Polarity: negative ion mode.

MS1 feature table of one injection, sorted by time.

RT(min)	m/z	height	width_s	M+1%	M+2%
17.94	680.560	1.7e1	6	-	-
17.94	136.910	1.2e1	10	-	-
17.96	729.550	2.2e1	7	-	-
17.96	637.624	2.1e1	11	-	-
17.96	290.792	2.1e1	9	-	-
17.97	732.577	2.1e1	8	-	-
17.97	608.624	1.8e1	6	-	-
17.99	542.722	2.3e1	9	-	-
17.99	733.571	1.8e1	7	-	-
17.99	234.868	1.1e1	5	-	-
18.01	723.549	1.9e1	9	-	-
18.04	214.823	2.0e1	13	-	-
18.04	235.927	1.8e1	14	-	-
18.04	145.928	1.5e1	8	-	-
18.06	142.896	2.6e1	19	-	-
18.06	235.921	1.7e1	13	-	-
18.06	785.491	1.6e1	8	-	-
18.06	783.483	1.1e1	8	-	-
18.08	187.887	2.0e1	12	-	-
18.08	219.830	1.9e1	16	-	-
18.08	184.887	1.4e1	8	-	-
18.09	565.627	2.5e1	16	-	-
18.09	246.811	1.6e1	5	-	-
18.09	296.784	1.6e1	4	-	-
18.11	249.808	2.5e1	8	-	-
18.11	402.713	2.3e1	10	-	-
18.11	335.774	2.3e1	8	-	-
18.11	738.468	1.3e1	8	-	-
18.11	729.508	1.3e1	8	-	-
18.11	166.894	1.2e1	11	-	-
18.13	364.724	2.6e1	12	-	-
18.13	356.711	2.4e1	12	-	-
18.13	454.673	2.0e1	9	-	-
18.13	192.889	1.3e1	26	-	-
18.14	594.562	2.4e1	9	-	-
18.16	638.551	1.8e1	5	-	-
18.18	246.940	2.5e1	11	-	-
18.18	214.828	2.3e1	19	-	-
18.18	174.870	1.8e1	5	-	-
18.18	245.809	1.6e1	7	-	-
18.19	644.619	1.7e1	10	-	-
18.19	137.008	1.5e1	14	-	-
18.19	396.827	1.3e1	8	-	-
18.21	303.864	1.5e1	6	-	-
18.23	519.690	1.8e1	8	-	-
18.23	436.676	1.6e1	5	-	-
18.23	218.866	1.3e1	6	-	-
18.23	231.822	1.2e1	8	-	-
18.25	217.822	2.4e1	6	-	-
18.25	190.924	2.4e1	9	-	-
18.25	520.600	2.3e1	10	-	-
18.26	246.810	1.8e1	11	-	-
18.28	446.672	2.1e1	6	-	-
18.30	393.832	2.0e1	11	-	-
18.30	450.762	9.5e0	7	-	-
18.36	247.939	2.4e1	6	-	-
18.36	402.706	1.9e1	8	-	-
18.38	422.713	1.2e1	8	-	-
18.38	530.676	8.2e0	7	-	-
18.38	166.891	8.1e0	14	-	-
18.40	217.830	2.1e1	11	-	-
18.40	190.928	1.3e1	6	-	-
18.40	312.781	1.1e1	11	-	-
18.40	240.867	1.1e1	11	-	-
18.40	229.820	8.1e0	7	-	-
18.42	405.714	1.1e1	4	-	-
18.43	163.890	1.5e1	5	-	-
18.43	396.823	1.1e1	11	-	-
18.43	333.757	9.7e0	11	-	-
18.45	424.744	1.3e1	11	-	-
18.45	457.780	1.1e1	8	-	-
18.47	298.785	1.8e1	20	-	-
18.48	212.832	1.2e1	18	-	-
18.48	537.700	1.1e1	14	-	-
18.48	166.891	8.1e0	14	-	-
18.48	192.894	7.1e0	8	-	-
18.50	357.717	1.7e1	6	-	-
18.53	352.850	2.1e1	12	-	-
18.53	602.658	9.1e0	6	-	-
18.53	594.594	8.1e0	8	-	-
18.55	247.937	2.0e1	4	-	-
18.55	187.892	1.5e1	10	-	-
18.55	365.723	1.1e1	12	-	-
18.55	116.928	9.1e0	16	-	-
18.57	137.007	1.3e1	22	-	-
18.57	482.727	8.2e0	14	-	-
18.57	186.888	8.1e0	8	-	-
18.59	220.828	1.3e1	10	-	-
18.59	376.721	9.9e0	7	-	-
18.59	356.722	8.1e0	11	-	-
18.60	301.782	2.1e1	15	-	-
18.60	178.847	1.0e1	16	-	-
18.62	293.767	1.3e1	10	-	-
18.62	529.647	6.1e0	9	-	-
18.62	813.458	5.1e0	9	-	-
18.64	358.719	1.9e1	6	-	-
18.64	363.722	1.9e1	7	-	-
18.64	408.706	1.3e1	7	-	-
18.64	177.870	5.1e0	12	-	-
18.67	310.785	2.5e1	19	-	-
18.67	301.789	2.1e1	9	-	-
18.67	362.714	1.7e1	11	-	-
18.67	190.886	1.6e1	3	-	-
18.67	542.721	8.1e0	7	-	-
18.69	529.670	1.3e1	4	-	-
18.69	233.821	7.1e0	16	-	-
18.70	641.650	8.1e0	9	-	-
18.72	218.828	1.3e1	10	-	-
18.72	388.829	1.1e1	9	-	-
18.76	240.862	1.4e1	14	-	-
18.76	145.898	1.4e1	10	-	-
18.76	393.836	1.2e1	9	-	-
18.76	482.698	8.3e0	8	-	-
18.76	232.815	5.1e0	13	-	-
18.77	358.710	1.0e1	7	-	-
18.77	365.733	9.1e0	12	-	-
18.79	143.896	2.2e1	11	-	-
18.79	259.816	1.1e1	7	-	-
18.79	352.856	1.1e1	16	-	-
18.79	452.669	1.0e1	4	-	-
18.79	190.930	8.1e0	13	-	-
18.79	233.821	7.1e0	16	-	-
18.81	148.899	1.7e1	17	-	-
18.81	137.010	1.5e1	22	-	-
18.81	519.704	5.1e0	8	-	-
18.82	142.898	2.1e1	38	-	-
18.82	103.917	8.1e0	11	-	-
18.84	239.868	4.1e0	7	-	-
18.86	140.903	1.7e1	7	-	-
18.86	447.678	1.2e1	9	-	-
18.87	305.862	6.8e0	12	-	-
18.87	386.832	6.5e0	11	-	-
18.89	300.786	2.4e1	28	-	-
18.89	188.888	1.1e1	6	-	-
18.89	261.836	6.1e0	9	-	-
18.91	303.789	2.3e1	12	-	-
18.91	144.899	2.1e1	8	-	-
18.91	218.826	2.0e1	5	-	-
18.91	216.828	1.5e1	17	-	-
18.91	361.720	1.3e1	16	-	-
18.91	243.859	9.1e0	12	-	-
18.94	140.898	1.8e1	17	-	-
18.94	145.901	1.2e1	21	-	-
18.94	184.889	8.1e0	13	-	-
18.94	447.767	7.1e0	9	-	-
18.96	447.687	1.3e1	5	-	-
18.96	394.833	1.3e1	12	-	-
18.96	134.870	4.7e0	8	-	-
18.98	143.897	1.9e1	12	-	-
18.98	148.901	1.4e1	15	-	-
18.98	303.865	7.1e0	9	-	-
18.99	358.737	1.0e1	6	-	-
18.99	420.680	4.1e0	10	-	-
19.03	219.827	7.1e0	11	-	-
19.03	535.703	7.1e0	9	-	-
19.03	371.703	5.1e0	9	-	-
19.03	517.614	5.1e0	10	-	-
19.04	163.891	8.1e0	13	-	-
19.06	390.821	1.1e1	5	-	-
19.06	215.823	8.1e0	9	-	-
19.06	175.871	7.1e0	10	-	-
19.06	274.796	5.1e0	5	-	-
19.06	729.521	3.0e0	6	-	-
19.08	217.832	1.7e1	11	-	-
19.08	102.951	1.6e1	18	-	-
19.10	137.008	1.4e1	13	-	-
19.10	103.919	1.1e1	11	-	-
19.11	453.661	7.1e0	10	-	-
19.11	604.617	7.0e0	6	-	-
19.13	216.824	1.3e1	19	-	-
19.13	391.841	1.1e1	6	-	-
19.13	406.804	3.0e0	8	-	-
19.15	389.844	7.1e0	10	-	-
19.15	406.724	6.1e0	5	-	-
19.15	250.829	5.1e0	6	-	-
19.16	405.708	9.1e0	6	-	-
19.16	187.888	8.1e0	5	-	-
19.16	418.768	6.1e0	8	-	-
19.16	724.630	4.1e0	11	-	-
19.18	299.786	1.3e1	9	-	-
19.18	218.826	1.2e1	11	-	-
19.20	145.901	1.4e1	5	-	-
19.20	404.708	6.1e0	6	-	-
19.20	316.778	5.1e0	8	-	-
19.20	180.889	3.8e0	9	-	-
19.21	298.798	1.4e1	10	-	-
19.21	162.839	4.2e0	10	-	-
19.23	143.901	1.8e1	12	-	-
19.25	322.739	6.1e0	7	-	-
19.25	340.832	5.1e0	8	-	-
19.27	144.893	2.2e1	6	-	-
19.27	307.781	2.1e1	6	-	-
19.27	390.822	1.3e1	6	-	-
19.27	306.875	1.1e1	8	-	-
19.28	218.830	1.7e1	4	-	-
19.28	256.832	8.1e0	9	-	-
19.30	220.824	9.3e0	12	-	-
19.30	454.675	9.1e0	10	-	-
19.30	174.862	7.1e0	12	-	-
19.32	300.787	1.6e1	7	-	-
19.32	352.853	7.1e0	8	-	-
19.35	137.006	1.5e1	12	-	-
19.35	217.826	1.0e1	5	-	-
19.35	299.780	1.0e1	7	-	-
19.37	116.931	9.9e0	8	-	-
19.37	438.668	5.1e0	9	-	-
19.38	310.782	1.4e1	19	-	-
19.38	212.829	5.1e0	7	-	-
19.40	521.723	6.1e0	7	-	-
19.44	755.535	4.1e0	5	-	-
